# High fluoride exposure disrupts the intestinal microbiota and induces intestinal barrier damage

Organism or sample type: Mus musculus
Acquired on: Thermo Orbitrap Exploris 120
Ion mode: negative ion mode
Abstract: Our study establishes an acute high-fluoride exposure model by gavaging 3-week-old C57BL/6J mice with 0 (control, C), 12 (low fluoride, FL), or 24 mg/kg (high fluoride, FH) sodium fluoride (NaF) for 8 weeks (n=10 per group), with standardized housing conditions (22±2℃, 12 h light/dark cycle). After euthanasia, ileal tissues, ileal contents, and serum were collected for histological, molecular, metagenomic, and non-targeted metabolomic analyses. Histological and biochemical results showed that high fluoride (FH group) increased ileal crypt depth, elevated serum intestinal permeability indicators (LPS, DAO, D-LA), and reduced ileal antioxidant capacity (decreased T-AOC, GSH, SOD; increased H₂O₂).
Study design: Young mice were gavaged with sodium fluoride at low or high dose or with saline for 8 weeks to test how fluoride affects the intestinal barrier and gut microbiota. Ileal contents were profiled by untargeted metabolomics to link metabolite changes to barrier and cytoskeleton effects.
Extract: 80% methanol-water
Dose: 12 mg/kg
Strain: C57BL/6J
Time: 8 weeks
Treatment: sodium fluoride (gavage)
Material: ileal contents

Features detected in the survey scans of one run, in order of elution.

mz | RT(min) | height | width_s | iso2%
294.6007 | 7.51 | 6.4e5 | 3 | -
287.6111 | 7.52 | 4.6e5 | 5 | -
296.1101 | 7.52 | 4.2e5 | 4 | -
288.6190 | 7.52 | 2.3e6 | 10 | -
362.7828 | 7.52 | 5.8e5 | 8 | -
305.6257 | 7.52 | 3.3e5 | 11 | -
295.6087 | 7.53 | 1.5e6 | 5 | -
694.1648 | 7.53 | 4.1e5 | 7 | -
207.9938 | 7.54 | 1.6e6 | 5 | -
297.6149 | 7.54 | 1.2e6 | 8 | -
656.7137 | 7.54 | 5.5e5 | 8 | 14
554.7182 | 7.54 | 3.3e5 | 7 | -
594.2405 | 7.54 | 1.3e6 | 6 | 10
102.9486 | 7.54 | 7.9e5 | 17 | -
334.8627 | 7.54 | 4.5e5 | 12 | -
199.9964 | 7.55 | 1.0e6 | 5 | -
228.0094 | 7.55 | 4.4e5 | 4 | -
482.7884 | 7.55 | 5.9e5 | 8 | -
236.0720 | 7.56 | 4.2e5 | 9 | -
348.8583 | 7.56 | 3.6e5 | 9 | -
511.7917 | 7.56 | 6.5e5 | 9 | -
136.9095 | 7.57 | 3.4e5 | 20 | -
326.8293 | 7.58 | 6.2e5 | 12 | 43
180.8993 | 7.58 | 8.6e5 | 19 | -
453.7855 | 7.58 | 5.1e5 | 16 | -
308.8640 | 7.58 | 4.9e5 | 10 | -
132.8676 | 7.60 | 5.7e5 | 9 | -
206.9723 | 7.61 | 6.0e5 | 17 | -
134.8649 | 7.61 | 4.3e5 | 7 | -
75.0086 | 7.64 | 1.1e6 | 17 | -
187.8608 | 7.66 | 3.8e5 | 10 | -
75.0086 | 7.67 | 9.7e5 | 2 | -
75.0086 | 7.78 | 1.1e6 | 6 | -
96.9599 | 7.84 | 6.8e5 | 9 | -
89.0242 | 7.85 | 2.6e6 | 21 | -
75.0086 | 7.87 | 1.1e6 | 7 | -
96.9599 | 7.87 | 8.0e5 | 4 | -
87.0086 | 7.95 | 1.2e6 | 25 | -
89.0242 | 7.97 | 2.8e6 | 8 | -
